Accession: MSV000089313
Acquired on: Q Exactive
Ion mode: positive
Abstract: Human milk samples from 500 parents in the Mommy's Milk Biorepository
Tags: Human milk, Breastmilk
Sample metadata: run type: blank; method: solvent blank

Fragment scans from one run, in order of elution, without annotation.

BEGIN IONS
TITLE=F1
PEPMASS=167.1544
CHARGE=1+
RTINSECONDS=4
84.960 100
102.970 13
108.044 3
120.981 4
122.060 3
125.071 4
125.986 4
126.055 7
143.997 4
149.071 3
167.154 31
END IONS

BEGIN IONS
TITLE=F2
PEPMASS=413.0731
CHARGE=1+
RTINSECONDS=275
64.978 6
80.948 7
82.945 6
89.060 6
90.977 15
100.990 6
110.036 6
119.086 20
133.086 7
261.200 6
274.122 6
343.085 6
348.413 6
413.073 100
END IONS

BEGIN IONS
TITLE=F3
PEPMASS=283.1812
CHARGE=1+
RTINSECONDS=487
57.070 11
60.045 15
69.070 17
73.029 8
80.948 8
89.060 10
91.890 12
91.893 9
97.101 8
225.102 7
239.149 11
240.268 10
260.723 6
283.181 100
END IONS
